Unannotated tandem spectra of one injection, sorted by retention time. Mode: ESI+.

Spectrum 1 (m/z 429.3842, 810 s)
165.0957; 1.00 | 166.0970; 0.27 | 163.1151; 0.24 | 219.1429; 0.19 | 429.3838; 0.16 | 192.1151; 0.16 | 149.0972; 0.15 | 191.1140; 0.14 | 177.0974; 0.14 | 187.1167; 0.14

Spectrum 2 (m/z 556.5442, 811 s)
300.2974; 1.00 | 264.2758; 1.00 | 282.2867; 0.79 | 318.3007; 0.51 | 538.5375; 0.47 | 265.2756; 0.41 | 252.2813; 0.35 | 539.5399; 0.35 | 301.3077; 0.30 | 556.5428; 0.28

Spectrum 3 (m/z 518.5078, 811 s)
262.2603; 1.00 | 280.2706; 0.15 | 263.2613; 0.12 | 264.2744; 0.11 | 136.0269; 0.09 | 484.9636; 0.09 | 472.3062; 0.08 | 252.2806; 0.08 | 253.2798; 0.08 | 190.9055; 0.08

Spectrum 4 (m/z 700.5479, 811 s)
337.2827; 1.00 | 338.2862; 0.25 | 279.2762; 0.17 | 559.5278; 0.15 | 364.2715; 0.14 | 266.2923; 0.10 | 135.1183; 0.07 | 306.2876; 0.06 | 263.2492; 0.05 | 313.2855; 0.05

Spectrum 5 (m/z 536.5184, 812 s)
262.2610; 1.00 | 264.2744; 0.28 | 263.2616; 0.24 | 250.2612; 0.15 | 280.2702; 0.08 | 236.2451; 0.06 | 282.2876; 0.06 | 265.2794; 0.05 | 252.2748; 0.05 | 281.2728; 0.04

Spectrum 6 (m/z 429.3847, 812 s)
165.0955; 1.00 | 205.1264; 0.29 | 204.1256; 0.19 | 177.0976; 0.18 | 137.0988; 0.18 | 149.1006; 0.17 | 233.1564; 0.17 | 275.2072; 0.16 | 175.1165; 0.15 | 219.1448; 0.15

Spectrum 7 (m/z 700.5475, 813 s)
337.2831; 1.00 | 338.2859; 0.30 | 364.2720; 0.24 | 279.2769; 0.11 | 559.5239; 0.10 | 266.2899; 0.09 | 135.1211; 0.07 | 95.0880; 0.06 | 339.2900; 0.06 | 175.1551; 0.05

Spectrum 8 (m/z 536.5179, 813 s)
262.2614; 1.00 | 264.2762; 0.93 | 263.2634; 0.28 | 280.2695; 0.27 | 282.2879; 0.21 | 252.2759; 0.15 | 265.2825; 0.15 | 250.2642; 0.10 | 135.1241; 0.08 | 155.8233; 0.08

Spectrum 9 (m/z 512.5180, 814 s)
284.3025; 1.00 | 494.5071; 0.82 | 495.5071; 0.59 | 266.2922; 0.55 | 228.2378; 0.48 | 256.2719; 0.25 | 236.2406; 0.21 | 264.2739; 0.20 | 285.3057; 0.18 | 109.1048; 0.15

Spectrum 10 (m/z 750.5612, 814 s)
361.2822; 1.00 | 390.2853; 0.32 | 387.2997; 0.21 | 362.2848; 0.18 | 203.1840; 0.18 | 292.3070; 0.12 | 609.5375; 0.11 | 269.2352; 0.09 | 363.2856; 0.09 | 611.5515; 0.08

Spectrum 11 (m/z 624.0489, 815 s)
622.0441; 1.00 | 540.0185; 0.16 | 478.0004; 0.07 | 558.0312; 0.05 | 393.9784; 0.05 | 624.0472; 0.04 | 455.9966; 0.04 | 476.0034; 0.03 | 331.9611; 0.03 | 415.9820; 0.03

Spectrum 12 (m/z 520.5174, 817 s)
250.2582; 1.00 | 264.2739; 0.57 | 268.2676; 0.31 | 282.2805; 0.17 | 238.2585; 0.14 | 265.2766; 0.13 | 251.0515; 0.10 | 283.2874; 0.10 | 169.0284; 0.09 | 109.1078; 0.08

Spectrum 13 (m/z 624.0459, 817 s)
622.0410; 1.00 | 540.0157; 0.13 | 477.9966; 0.07 | 558.0269; 0.05 | 455.9982; 0.05 | 331.9629; 0.04 | 393.9765; 0.04 | 624.0444; 0.04 | 415.9784; 0.03 | 476.0043; 0.02

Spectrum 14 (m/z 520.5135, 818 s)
250.2555; 1.00 | 264.2718; 0.64 | 238.2566; 0.14 | 282.2823; 0.13 | 252.2706; 0.12 | 268.2661; 0.12 | 265.2761; 0.07 | 149.1324; 0.05 | 251.2648; 0.05 | 283.2839; 0.05

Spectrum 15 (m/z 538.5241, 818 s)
264.2712; 1.00 | 265.2747; 0.21 | 282.2810; 0.14 | 252.2713; 0.13 | 283.2843; 0.06 | 266.2813; 0.03 | 520.5135; 0.03 | 256.2654; 0.02

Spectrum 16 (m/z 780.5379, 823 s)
184.0701; 1.00 | 146.9796; 0.53 | 780.5364; 0.51 | 721.4670; 0.28 | 597.4749; 0.25 | 576.4988; 0.18 | 598.4743; 0.15 | 722.4666; 0.12 | 575.4929; 0.10 | 185.0725; 0.08

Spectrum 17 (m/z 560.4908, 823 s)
560.4954; 1.00 | 321.2885; 0.16 | 266.0410; 0.12 | 323.2119; 0.12 | 173.0907; 0.12 | 285.2921; 0.12 | 543.2057; 0.11 | 512.4472; 0.11 | 218.9009; 0.10 | 267.2940; 0.10

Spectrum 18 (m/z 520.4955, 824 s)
264.2615; 1.00 | 282.2712; 0.27 | 265.2639; 0.18 | 252.2621; 0.11 | 250.2437; 0.09 | 169.0194; 0.06 | 441.8132; 0.05 | 95.0815; 0.04 | 207.1214; 0.04 | 127.1060; 0.04

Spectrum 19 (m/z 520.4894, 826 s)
264.2592; 1.00 | 265.2606; 0.24 | 282.2665; 0.19 | 252.2600; 0.10 | 283.2707; 0.07 | 256.2497; 0.05 | 184.0753; 0.05 | 457.1517; 0.04 | 284.2881; 0.04 | 490.4678; 0.04

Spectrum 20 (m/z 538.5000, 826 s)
264.2589; 1.00 | 265.2619; 0.22 | 282.2684; 0.17 | 252.2584; 0.11 | 256.2530; 0.03 | 283.2705; 0.03 | 253.2620; 0.03 | 520.4874; 0.03 | 266.2661; 0.02

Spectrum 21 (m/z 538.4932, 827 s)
264.2564; 1.00 | 265.2592; 0.19 | 282.2655; 0.14 | 252.2562; 0.10 | 283.2678; 0.03 | 520.4838; 0.03 | 253.2594; 0.02

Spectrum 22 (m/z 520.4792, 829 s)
264.2523; 1.00 | 282.2618; 0.21 | 265.2562; 0.21 | 252.2537; 0.12 | 283.2651; 0.04 | 256.2446; 0.04 | 266.2607; 0.04 | 253.2596; 0.03 | 109.0965; 0.02

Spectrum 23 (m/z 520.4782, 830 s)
264.2526; 1.00 | 265.2552; 0.17 | 282.2627; 0.15 | 252.2529; 0.14 | 256.2472; 0.05 | 283.2662; 0.05 | 266.2593; 0.04 | 264.2988; 0.03 | 253.2548; 0.02 | 520.4794; 0.02

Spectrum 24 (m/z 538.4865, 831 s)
264.2534; 1.00 | 265.2564; 0.17 | 282.2619; 0.15 | 252.2532; 0.11 | 520.4764; 0.02 | 283.2653; 0.02 | 256.2474; 0.02

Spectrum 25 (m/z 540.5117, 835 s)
264.2575; 1.00 | 522.5016; 0.36 | 284.2825; 0.26 | 256.2521; 0.22 | 266.2716; 0.21 | 282.2666; 0.17 | 252.2578; 0.16 | 523.5057; 0.15 | 265.2603; 0.14 | 285.2867; 0.06

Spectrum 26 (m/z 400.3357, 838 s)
400.3409; 1.00 | 172.1252; 0.17 | 272.2168; 0.17 | 329.9496; 0.15 | 133.9688; 0.15 | 246.9092; 0.14 | 283.0901; 0.13 | 200.9853; 0.13 | 221.0711; 0.12 | 152.1472; 0.12

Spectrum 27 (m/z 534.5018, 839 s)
264.2570; 1.00 | 531.3565; 0.13 | 282.2688; 0.11 | 251.7488; 0.09 | 173.1228; 0.08 | 265.2610; 0.08 | 214.0842; 0.08 | 229.1858; 0.07 | 247.2311; 0.07 | 522.5068; 0.07

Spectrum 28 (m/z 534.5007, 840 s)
264.2576; 1.00 | 252.2644; 0.34 | 282.2682; 0.27 | 151.9875; 0.18 | 352.1806; 0.16 | 360.1633; 0.15 | 107.0944; 0.14 | 169.0511; 0.14 | 250.2399; 0.14 | 491.2122; 0.14

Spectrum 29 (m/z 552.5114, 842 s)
264.2570; 1.00 | 265.2621; 0.41 | 282.2675; 0.30 | 278.2704; 0.14 | 252.2596; 0.12 | 270.2688; 0.07 | 250.2433; 0.06 | 534.5026; 0.06 | 251.2483; 0.05 | 297.2863; 0.05

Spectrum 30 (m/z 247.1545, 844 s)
124.0821; 1.00 | 148.0810; 0.43 | 165.1087; 0.18 | 125.0848; 0.11 | 149.0802; 0.10 | 190.0985; 0.10 | 190.1062; 0.09 | 150.0629; 0.09 | 191.1113; 0.09 | 177.0311; 0.09

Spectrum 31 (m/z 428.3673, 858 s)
428.3687; 1.00 | 186.9726; 0.10 | 177.1492; 0.08 | 362.0583; 0.08 | 367.3270; 0.08 | 151.0744; 0.07 | 247.1702; 0.06 | 184.7884; 0.06 | 121.0547; 0.06 | 413.3246; 0.06

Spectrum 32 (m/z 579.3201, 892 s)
579.3182; 1.00 | 327.2130; 0.22 | 328.2267; 0.17 | 505.1753; 0.17 | 433.2296; 0.16 | 279.1782; 0.16 | 389.2048; 0.15 | 343.2201; 0.15 | 521.1099; 0.15 | 561.9937; 0.14

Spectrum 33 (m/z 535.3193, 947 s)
535.3155; 1.00 | 183.0597; 0.18 | 301.2023; 0.15 | 234.0827; 0.15 | 159.0150; 0.14 | 228.0877; 0.14 | 533.4752; 0.13 | 283.0830; 0.13 | 506.2251; 0.13 | 449.1974; 0.12

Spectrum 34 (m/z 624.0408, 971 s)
622.0359; 1.00 | 540.0107; 0.11 | 477.9953; 0.07 | 558.0223; 0.05 | 475.9977; 0.05 | 413.9804; 0.04 | 624.0472; 0.04 | 455.9893; 0.03 | 393.9775; 0.03 | 352.9512; 0.03

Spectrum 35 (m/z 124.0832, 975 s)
124.0821; 1.00 | 110.0823; 0.14 | 106.0633; 0.12 | 109.0067; 0.10 | 108.0624; 0.10 | 107.0564; 0.09 | 122.1018; 0.08 | 122.0865; 0.07 | 121.0848; 0.06 | 120.0778; 0.06

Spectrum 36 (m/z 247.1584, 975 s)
124.0829; 1.00 | 148.0820; 0.30 | 165.1080; 0.15 | 107.0566; 0.08 | 125.0846; 0.07 | 189.1063; 0.04 | 149.0834; 0.03 | 206.1338; 0.02

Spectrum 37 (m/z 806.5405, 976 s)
806.5393; 1.00 | 146.9765; 0.98 | 623.4789; 0.74 | 747.4666; 0.66 | 184.0658; 0.37 | 601.4995; 0.34 | 624.4820; 0.27 | 748.4714; 0.20 | 602.4968; 0.13 | 749.4761; 0.09

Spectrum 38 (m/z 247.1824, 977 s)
124.0948; 1.00 | 148.0963; 0.29 | 125.0967; 0.13 | 165.1245; 0.13 | 107.0676; 0.12 | 149.0973; 0.06 | 166.1262; 0.03 | 189.1292; 0.03 | 163.1083; 0.02

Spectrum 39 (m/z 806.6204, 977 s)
146.9897; 1.00 | 806.6219; 0.80 | 184.0841; 0.62 | 623.5428; 0.58 | 747.5415; 0.46 | 748.5472; 0.31 | 624.5444; 0.28 | 601.5560; 0.26 | 602.5581; 0.18 | 210.1282; 0.14

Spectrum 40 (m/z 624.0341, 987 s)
622.0289; 1.00 | 540.0057; 0.14 | 477.9876; 0.06 | 558.0145; 0.06 | 393.9698; 0.04 | 624.0305; 0.03 | 475.9915; 0.03 | 455.9864; 0.02 | 331.9512; 0.02 | 413.9760; 0.02

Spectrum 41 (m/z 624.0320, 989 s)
622.0286; 1.00 | 540.0057; 0.13 | 477.9878; 0.06 | 558.0150; 0.05 | 393.9706; 0.03 | 413.9753; 0.03 | 455.9852; 0.03 | 475.9915; 0.03 | 331.9535; 0.03 | 624.0317; 0.02

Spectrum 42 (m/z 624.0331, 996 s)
622.0292; 1.00 | 540.0044; 0.12 | 477.9882; 0.05 | 393.9702; 0.04 | 558.0154; 0.04 | 475.9920; 0.03 | 455.9867; 0.02

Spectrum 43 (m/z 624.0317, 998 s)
622.0287; 1.00 | 540.0046; 0.11 | 477.9877; 0.05 | 558.0146; 0.04 | 393.9686; 0.03 | 475.9927; 0.03 | 455.9861; 0.02 | 415.9715; 0.02 | 624.0314; 0.02

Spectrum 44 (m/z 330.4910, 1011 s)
190.8706; 1.00 | 208.8803; 0.52 | 246.8615; 0.32 | 264.8714; 0.25 | 202.8683; 0.25 | 226.8920; 0.23 | 172.8608; 0.21 | 200.8662; 0.20 | 194.9476; 0.16 | 235.8699; 0.16

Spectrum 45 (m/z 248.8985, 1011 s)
115.9581; 1.00 | 183.9205; 0.13 | 167.9179; 0.13 | 113.9661; 0.13 | 160.9288; 0.12 | 124.0864; 0.12 | 146.9559; 0.11 | 163.0717; 0.11 | 149.9104; 0.10 | 133.9686; 0.10

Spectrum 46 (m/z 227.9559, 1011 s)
145.9296; 1.00 | 100.9318; 0.76 | 128.9383; 0.49 | 163.9390; 0.49 | 118.9423; 0.48 | 141.9575; 0.45 | 97.9681; 0.39 | 135.9444; 0.36 | 148.0838; 0.24 | 117.9342; 0.23

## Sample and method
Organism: Homo sapiens
Mass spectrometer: maXis
Sample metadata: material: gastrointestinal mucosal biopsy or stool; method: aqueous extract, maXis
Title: Human dataset
MassIVE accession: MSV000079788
